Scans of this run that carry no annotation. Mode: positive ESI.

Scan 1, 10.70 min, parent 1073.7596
81.028:17 87.047:46 89.049:15 145.083:26 200.121:19 505.335:19 543.342:16 572.100:15 592.937:16 632.762:15 698.923:18 701.482:17 707.119:21 707.447:21 708.432:16 861.269:32 902.684:34 939.608:22 988.691:16 1009.690:16 1023.714:15 1047.160:15 1047.717:15 1048.778:25 1052.761:23 1053.157:16 1053.230:30 1053.712:56 1054.233:24 1055.701:23 1056.723:17 1070.087:19 1070.786:19 1071.261:30 1071.688:26 1073.755:100

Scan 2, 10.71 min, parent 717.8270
87.045:34 99.083:10 115.077:14 117.092:18 134.121:8 186.125:8 200.120:14 229.136:14 233.174:9 255.158:8 271.270:9 283.262:20 284.689:8 312.214:8 337.113:16 371.243:10 387.240:14 403.239:9 405.217:8 445.293:11 503.320:13 507.339:11 563.382:9 636.981:8 701.384:9 707.987:8 714.479:21 714.805:12 715.003:9 715.482:100 715.551:8 715.823:85 716.058:9 716.106:9 716.153:32

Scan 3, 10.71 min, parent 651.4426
337.104:100 338.106:25 339.111:3 423.788:2 496.331:3 647.771:2 648.116:3 648.439:6 648.774:3 649.430:4 651.443:14

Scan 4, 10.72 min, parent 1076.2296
87.046:6 215.145:3 226.953:3 287.182:3 341.203:3 414.964:3 487.322:5 560.978:3 621.428:3 705.523:3 706.477:5 707.141:4 725.117:3 726.173:4 737.484:4 881.598:4 895.054:3 912.635:6 990.166:3 990.703:3 1007.932:3 1047.723:10 1048.245:9 1048.713:5 1049.239:6 1052.734:6 1053.229:8 1053.722:11 1054.229:6 1072.074:3 1072.230:3 1072.665:3 1073.254:11 1073.744:21 1074.253:17 1076.231:100

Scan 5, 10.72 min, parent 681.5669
337.103:49 338.107:14 365.071:3 365.135:100 366.137:24 367.143:3 439.205:2 495.265:5 663.452:4 678.410:7 679.461:2 681.563:21

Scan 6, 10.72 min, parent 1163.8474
147.994:8 200.951:7 222.973:7 261.185:7 262.194:8 275.190:6 358.278:7 359.289:8 366.005:6 397.271:6 509.039:7 515.279:9 649.401:7 724.807:6 771.572:7 772.487:7 772.552:23 772.617:12 775.254:7 823.982:6 861.607:9 895.017:9 900.302:7 959.023:7 1046.397:6 1048.229:8 1048.720:6 1050.703:6 1075.729:19 1076.134:7 1076.729:22 1077.240:10 1078.279:7 1151.239:9 1159.829:11 1163.837:100

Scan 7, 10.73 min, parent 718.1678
81.031:16 87.043:16 115.073:8 117.091:22 175.133:7 177.123:8 186.123:15 200.120:8 203.131:8 242.279:8 247.158:9 258.162:9 267.170:9 283.261:15 316.199:8 331.229:10 338.105:9 367.728:8 372.242:8 389.252:10 390.240:8 447.295:8 503.319:8 627.392:7 647.572:7 684.954:7 715.475:43 715.557:9 715.608:7 715.816:100 716.150:26 716.496:29

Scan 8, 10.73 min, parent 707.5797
81.031:16 99.080:12 117.089:9 175.132:13 186.122:12 215.151:8 233.176:7 267.176:12 302.208:9 325.219:12 363.915:10 365.135:100 366.139:16 371.241:9 389.252:7 409.271:13 438.290:9 438.793:8 447.293:14 467.307:16 467.812:8 505.337:15 563.370:15 612.408:10 621.418:18 679.465:13 704.494:18 704.828:17 705.168:22 705.469:24 705.805:25 707.574:12

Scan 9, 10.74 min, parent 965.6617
158.131:7 234.182:7 292.930:7 337.112:11 365.138:11 421.118:9 440.283:8 498.067:8 612.385:6 677.081:6 725.839:7 764.617:8 795.533:7 799.599:7 804.417:7 821.833:6 895.540:8 921.568:6 922.615:7 922.679:7 936.618:6 937.847:6 944.147:6 947.152:7 961.163:33 961.657:12 962.155:13 962.679:17 962.732:8 963.087:12 963.183:16 963.643:14 963.692:22 963.811:6 963.937:8 965.658:100

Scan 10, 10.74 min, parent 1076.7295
87.045:6 145.082:3 156.095:3 337.100:3 341.193:5 429.276:3 431.962:3 649.424:2 691.626:3 748.727:2 860.931:2 945.037:3 954.739:4 961.678:3 989.669:2 992.192:3 995.293:3 1019.188:3 1047.728:2 1048.232:6 1048.660:2 1048.733:8 1049.261:3 1052.715:9 1053.231:8 1053.662:3 1053.725:4 1073.256:24 1073.662:3 1073.748:30 1074.043:3 1074.088:3 1074.251:29 1074.767:16 1075.132:5 1076.734:100

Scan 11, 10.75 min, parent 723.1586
81.030:28 87.043:27 99.079:26 117.090:32 200.120:23 233.172:21 283.263:28 287.179:16 305.198:17 306.202:16 359.200:17 389.249:22 418.246:18 679.445:17 685.435:100 686.429:39 706.142:22 719.502:18 719.987:19 720.164:18 720.632:26 721.504:40 721.640:26 723.165:69

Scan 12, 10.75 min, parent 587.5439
89.059:3 99.079:3 101.073:3 115.957:3 174.946:3 229.009:3 242.281:2 243.287:3 265.072:3 308.964:4 337.056:5 337.102:4 367.126:2 370.959:3 379.240:3 381.910:3 391.155:4 423.223:3 427.298:3 449.136:3 518.981:3 526.982:3 531.365:5 583.892:3 584.449:5 584.549:2 584.891:5 585.298:2 585.371:4 585.422:4 585.484:4 585.524:2 587.550:100

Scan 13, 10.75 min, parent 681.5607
337.053:4 337.104:63 338.105:6 339.104:5 365.134:100 365.217:2 365.718:2 366.137:31 367.138:3 495.260:4 496.827:2 607.384:3 663.470:2 664.433:2 664.462:2 678.411:11 679.407:2 681.562:32

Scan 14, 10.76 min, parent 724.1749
87.043:42 117.090:16 186.123:11 200.119:16 203.127:19 233.174:16 257.158:10 258.161:15 267.177:20 283.260:17 380.243:10 438.280:10 447.292:10 467.310:10 503.324:12 505.327:11 679.453:13 685.432:100 686.436:34 706.175:16 706.474:21 721.500:11 722.177:16 722.508:12 724.169:33

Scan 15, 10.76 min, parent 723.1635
87.044:42 99.078:19 117.090:27 175.132:15 200.125:12 255.156:15 283.263:27 287.189:13 302.207:12 325.216:13 525.348:12 679.467:23 685.438:100 686.442:31 718.159:14 718.510:18 719.997:14 721.518:24 723.164:39

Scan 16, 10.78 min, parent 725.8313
81.031:3 87.044:6 99.079:3 115.073:3 117.090:5 175.130:4 380.244:2 429.282:3 447.294:3 503.322:3 525.358:2 561.356:3 563.369:3 685.437:17 686.434:10 706.144:3 706.478:3 706.804:3 718.166:3 723.159:8 723.505:14 723.832:9 724.026:2 724.174:9 725.830:100

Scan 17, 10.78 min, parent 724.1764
81.030:22 87.044:63 99.077:18 117.090:41 175.134:19 186.121:23 273.184:16 283.258:16 325.215:24 447.292:20 467.309:23 496.326:20 505.334:26 603.419:16 679.469:16 685.427:100 686.441:43 706.150:20 706.488:23 719.985:17 721.498:20 724.175:69

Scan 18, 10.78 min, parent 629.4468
81.030:9 87.042:8 109.101:8 141.007:5 158.961:5 179.110:5 189.120:5 218.917:12 229.010:6 233.074:56 234.075:7 261.261:7 345.201:8 363.911:7 397.389:14 445.287:7 485.291:5 494.988:6 554.359:5 561.384:5 585.403:8 585.978:6 623.564:6 626.410:15 626.580:6 627.462:7 627.797:10 629.444:100

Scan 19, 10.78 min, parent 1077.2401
87.045:12 99.085:3 135.123:4 175.131:2 203.123:3 563.375:4 621.401:4 622.387:3 679.461:5 853.601:3 972.179:4 1026.189:3 1027.725:3 1029.731:3 1047.193:3 1047.785:3 1048.066:3 1048.214:3 1048.731:3 1052.717:5 1053.216:11 1053.722:3 1054.738:6 1071.569:4 1073.160:5 1073.262:12 1073.745:24 1073.928:3 1074.253:28 1074.759:15 1075.189:3 1075.270:8 1075.404:3 1075.608:4 1075.726:91 1077.244:100

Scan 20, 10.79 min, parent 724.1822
81.029:27 87.044:47 99.080:25 101.094:16 117.089:17 175.134:19 203.129:19 229.143:22 283.264:15 305.874:21 363.914:15 438.288:18 496.328:20 505.328:18 603.414:16 685.435:100 686.445:33 687.440:20 706.158:18 718.838:16 721.518:31 724.181:67

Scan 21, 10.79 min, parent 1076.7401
87.045:4 117.091:3 135.164:2 175.131:2 242.285:2 245.023:2 255.149:2 307.174:2 331.238:2 498.930:2 587.320:2 680.438:2 725.484:2 737.540:2 846.088:2 933.843:2 969.661:2 983.092:2 1003.016:2 1048.735:2 1049.254:2 1052.714:2 1053.232:4 1053.726:4 1054.186:3 1072.269:2 1072.396:2 1072.685:3 1073.254:7 1073.326:2 1073.688:2 1073.750:12 1074.265:12 1074.670:2 1074.757:13 1076.741:100

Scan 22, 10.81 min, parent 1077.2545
87.043:3 99.080:4 117.098:2 145.085:3 181.001:2 203.126:4 371.247:3 411.391:2 423.913:2 475.289:3 505.340:4 679.481:2 726.166:3 737.529:2 797.542:3 853.560:2 853.601:2 879.780:2 911.645:2 912.653:2 970.687:2 988.525:2 1052.731:5 1053.224:3 1053.734:3 1073.245:5 1073.745:10 1074.259:14 1074.573:3 1074.696:3 1074.773:10 1074.942:2 1075.287:10 1075.614:4 1075.732:61 1077.251:100

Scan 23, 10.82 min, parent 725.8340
81.031:2 87.043:3 99.079:3 115.075:1 117.092:5 247.830:3 267.176:2 273.187:2 305.873:3 325.222:2 344.914:2 380.245:2 438.289:3 467.314:2 496.327:2 525.352:2 679.451:3 680.464:2 685.438:9 686.446:3 718.175:2 723.167:3 723.503:3 723.848:8 724.179:10 725.833:100

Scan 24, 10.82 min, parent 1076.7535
81.030:3 87.043:3 99.080:2 172.972:2 182.126:2 216.940:2 372.240:3 389.249:2 450.762:2 505.337:3 573.373:2 621.423:5 679.490:2 738.506:2 766.804:2 791.557:2 853.591:2 861.253:2 862.068:2 912.647:2 912.723:2 918.797:2 933.374:2 970.667:2 1013.034:2 1047.714:2 1048.228:2 1053.229:3 1053.735:3 1073.250:8 1073.742:7 1073.960:2 1074.275:9 1074.778:14 1074.913:2 1076.742:100

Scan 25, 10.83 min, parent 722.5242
87.045:40 99.080:33 101.097:47 117.090:36 157.124:51 186.127:44 233.175:40 247.833:35 306.206:35 389.259:37 409.273:43 438.287:75 438.789:39 447.300:42 467.310:57 496.835:33 505.328:41 525.351:56 525.859:33 554.377:42 563.379:32 622.438:30 679.468:32 685.439:100 686.441:65

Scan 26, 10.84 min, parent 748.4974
101.092:6 253.198:6 309.274:7 311.292:6 337.096:11 486.003:7 563.382:6 615.573:7 677.593:7 679.446:10 687.765:9 701.482:8 707.158:6 709.428:6 713.495:6 724.821:12 725.164:8 725.496:72 725.831:100 726.164:46 726.512:16 726.577:7 726.829:11 727.486:6 733.171:7 734.478:6 744.842:32 745.170:27 745.518:25 745.862:11 746.171:8 746.532:7 746.640:7 746.836:6 746.914:5

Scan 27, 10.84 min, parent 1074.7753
87.041:28 99.079:34 117.090:28 186.121:28 203.128:24 213.117:23 337.102:44 389.242:24 506.335:26 563.385:20 621.414:59 623.440:20 679.466:30 725.493:34 735.473:20 738.526:20 741.521:24 796.556:22 853.583:42 880.511:19 881.574:26 911.615:33 969.680:24 1025.711:27 1027.716:35 1047.720:24 1052.179:24 1052.719:23 1054.702:27 1055.492:19 1071.794:26 1072.298:46 1072.467:22 1072.773:48 1073.250:100 1074.775:97

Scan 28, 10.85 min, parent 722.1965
117.091:89 157.119:61 175.130:54 247.831:46 248.160:50 267.178:48 273.188:42 286.862:51 302.211:42 305.872:58 306.203:44 325.220:56 331.215:46 344.905:59 389.247:53 429.283:48 438.286:81 447.290:100 467.315:80 467.814:46 496.334:67 496.829:44 505.328:72 525.350:82 554.367:62 563.375:50 621.413:62 679.457:86 685.432:66 718.501:39 718.838:46

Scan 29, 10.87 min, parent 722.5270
81.031:49 87.045:46 99.081:56 117.092:67 157.120:35 175.133:79 186.121:47 233.177:62 247.831:79 273.186:38 305.870:56 325.220:41 363.915:56 371.242:46 389.246:64 409.265:51 429.281:39 438.793:53 447.292:90 467.307:77 496.333:51 505.328:50 525.352:60 526.354:37 564.376:39 621.422:46 679.466:69 685.436:100 718.166:49

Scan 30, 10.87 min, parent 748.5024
81.069:9 87.044:7 115.077:8 117.089:7 299.142:9 302.210:7 309.285:6 337.097:8 365.133:11 453.963:6 561.281:6 630.867:6 660.099:6 665.702:7 677.589:6 706.468:9 713.991:9 725.139:7 725.495:75 725.836:100 726.170:40 726.497:33 726.821:19 726.881:7 727.164:18 742.875:7 744.498:10 744.834:44 745.029:9 745.184:20 745.514:17 746.503:12 746.555:6 746.631:8 748.506:25

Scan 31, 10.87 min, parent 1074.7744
226.949:12 233.190:17 235.157:12 291.221:15 298.982:12 337.109:11 371.241:15 447.287:24 681.476:15 737.507:34 795.555:22 854.587:14 866.235:14 872.563:18 911.632:37 960.093:12 1052.735:15 1053.733:15 1054.225:20 1054.667:13 1054.730:14 1072.822:12 1072.961:13 1073.215:15 1073.258:30 1074.784:100

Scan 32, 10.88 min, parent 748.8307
118.094:5 158.967:5 200.123:8 226.951:11 261.166:6 309.275:8 337.105:8 359.057:6 365.131:8 367.208:5 389.266:7 445.938:5 505.686:5 616.579:6 669.436:7 701.498:6 706.134:5 707.157:5 725.142:10 725.499:100 725.831:85 726.165:52 726.222:8 726.505:40 726.822:13 727.671:7 743.767:6 744.710:5 744.851:18 745.168:20 745.503:28 745.563:13 746.561:10 746.642:7 747.065:6 748.831:8

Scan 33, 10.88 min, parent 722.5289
81.031:32 87.045:51 117.091:100 175.133:58 186.124:28 244.168:38 247.828:37 267.177:30 273.185:29 305.870:49 325.223:42 389.259:40 409.270:56 438.297:44 447.295:48 467.312:29 467.808:27 496.332:43 505.329:29 525.353:30 525.851:32 563.374:57 583.394:27 621.416:39 622.410:31 679.458:41 685.442:32

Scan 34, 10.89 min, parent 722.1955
99.080:77 117.091:99 157.127:53 175.131:62 186.123:60 215.147:43 233.176:57 247.831:49 286.862:41 305.869:52 325.219:64 380.245:38 389.254:97 409.266:74 438.287:89 447.292:100 467.313:85 467.807:47 496.326:85 496.834:48 505.331:76 525.355:71 554.369:49 563.373:54 603.405:43 621.415:47 679.462:67 685.436:84 719.495:45

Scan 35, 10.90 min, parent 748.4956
163.097:5 226.949:6 253.189:4 296.944:5 365.139:4 371.242:4 392.349:4 525.356:4 612.943:4 615.580:12 622.450:4 681.641:5 724.806:4 725.156:5 725.497:87 725.554:6 725.700:7 725.736:8 725.830:100 726.160:73 726.508:22 730.603:5 744.516:13 744.842:38 745.003:5 745.168:57 745.287:6 745.503:19 745.614:8 746.177:5 746.843:9 748.502:8

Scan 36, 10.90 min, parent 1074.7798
87.041:14 117.089:23 146.896:13 157.102:14 203.131:14 233.173:15 371.236:17 447.295:26 487.323:13 505.332:23 520.853:13 561.359:13 603.411:12 621.420:14 679.460:27 680.440:13 687.429:14 735.483:17 737.500:26 795.544:19 853.619:13 909.623:14 961.136:13 969.667:14 970.685:21 1027.713:23 1052.710:14 1071.248:15 1071.783:13 1073.188:22 1073.262:22 1074.774:100

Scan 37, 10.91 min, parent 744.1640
87.042:16 90.094:7 102.099:7 115.074:14 226.951:7 271.149:6 309.289:7 331.210:7 341.190:6 399.137:7 495.335:10 503.316:7 676.590:6 716.590:6 724.831:9 725.497:100 725.829:58 726.168:40 726.513:16 741.514:12 741.577:12 741.616:6 741.661:8 742.508:23 742.636:9 744.163:60

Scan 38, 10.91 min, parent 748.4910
233.176:8 309.282:10 323.054:5 336.707:7 362.923:6 365.139:10 475.043:6 615.583:12 677.404:6 681.570:6 725.173:7 725.409:6 725.497:92 725.829:100 726.169:84 726.420:6 726.504:36 726.830:11 727.167:10 727.492:6 744.165:13 744.244:6 744.501:65 744.831:51 745.174:41 745.466:6 745.527:10 745.852:20 746.853:5

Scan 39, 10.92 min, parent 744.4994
81.033:5 99.081:10 101.094:5 115.073:6 175.131:6 200.121:7 203.126:5 337.101:12 365.131:6 475.286:5 604.911:6 679.457:7 702.993:5 724.803:5 725.142:5 725.498:66 725.833:65 726.160:48 726.502:24 726.831:8 740.832:5 741.501:7 742.501:21 742.621:5 742.849:26 744.497:100

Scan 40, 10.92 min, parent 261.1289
90.977:11 118.972:3 161.090:4 189.083:3 261.129:100

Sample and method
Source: Homo sapiens
Instrument: maXis
This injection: material: feces
Dataset: Danone fermentation study
Keywords: fecal, fermentation, fermented foods
